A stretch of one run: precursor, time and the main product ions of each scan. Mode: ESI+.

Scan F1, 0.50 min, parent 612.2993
m=497.235 h=100; m=129.102 h=64; m=612.299 h=50; m=498.237 h=24; m=479.225 h=22; m=240.135 h=19; m=469.242 h=18; m=368.193 h=14
m=351.166 h=12; m=227.105 h=11

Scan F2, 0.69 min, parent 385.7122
m=252.073 h=100; m=234.061 h=18; m=136.062 h=16; m=162.078 h=13; m=206.070 h=13; m=188.055 h=12; m=253.075 h=11; m=192.053 h=10
m=212.107 h=5

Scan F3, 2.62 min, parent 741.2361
m=741.237 h=100; m=569.152 h=25; m=398.089 h=10; m=541.159 h=10; m=739.244 h=9; m=455.113 h=8; m=713.242 h=8; m=370.090 h=7
m=570.172 h=5; m=512.132 h=5

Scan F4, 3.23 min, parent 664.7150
m=622.027 h=100; m=133.060 h=62; m=246.145 h=51; m=646.884 h=46; m=647.389 h=44; m=549.648 h=44; m=549.981 h=41; m=583.007 h=35
m=582.672 h=29; m=355.160 h=28

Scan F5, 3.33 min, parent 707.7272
m=262.103 h=100; m=646.887 h=64; m=549.980 h=54; m=647.385 h=46; m=549.646 h=44; m=245.077 h=44; m=226.117 h=37; m=519.319 h=31
m=355.161 h=31; m=658.710 h=30

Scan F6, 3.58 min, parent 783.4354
m=783.435 h=100; m=646.887 h=60; m=549.643 h=45; m=647.388 h=44; m=549.976 h=37; m=246.144 h=33; m=244.091 h=31; m=582.668 h=31
m=355.160 h=31; m=740.066 h=29

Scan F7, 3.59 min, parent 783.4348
m=783.435 h=100; m=646.887 h=70; m=549.642 h=48; m=647.386 h=44; m=549.977 h=43; m=355.159 h=39; m=246.143 h=39; m=519.311 h=37
m=229.118 h=34; m=244.091 h=33

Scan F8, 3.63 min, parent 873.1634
m=873.164 h=100; m=646.886 h=23; m=647.387 h=16; m=647.886 h=7; m=488.801 h=6; m=561.834 h=6; m=632.888 h=6; m=662.861 h=5
m=519.312 h=5; m=590.343 h=5

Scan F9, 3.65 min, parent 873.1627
m=873.163 h=100; m=646.886 h=29; m=647.386 h=18; m=488.799 h=8; m=647.888 h=8; m=632.888 h=7; m=561.832 h=7; m=662.863 h=6
m=519.314 h=5; m=867.489 h=5

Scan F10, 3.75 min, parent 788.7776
m=231.123 h=100; m=788.779 h=81; m=266.158 h=56; m=110.069 h=38; m=129.100 h=32; m=662.862 h=23; m=663.370 h=19; m=697.382 h=18
m=226.118 h=17; m=758.418 h=16

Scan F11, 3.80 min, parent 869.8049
m=517.238 h=100; m=869.806 h=66; m=313.149 h=38; m=226.118 h=36; m=518.240 h=36; m=681.907 h=29; m=355.159 h=26; m=646.883 h=26
m=632.876 h=25; m=354.211 h=25

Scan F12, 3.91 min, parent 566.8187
m=169.133 h=100; m=338.133 h=37; m=197.127 h=35; m=328.221 h=34; m=70.065 h=14; m=129.101 h=12; m=409.206 h=12; m=231.169 h=11
m=241.081 h=10; m=170.136 h=9

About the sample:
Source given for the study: food metagenome
MS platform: maXis
Preparation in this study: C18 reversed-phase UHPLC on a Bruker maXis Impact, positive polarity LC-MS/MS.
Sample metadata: method: maXis Impact C18 RP-UHPLC positive mode; setting: food; material: cheese, brie
Data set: GFOP CMI workshop test data
Tags: CMI workshop
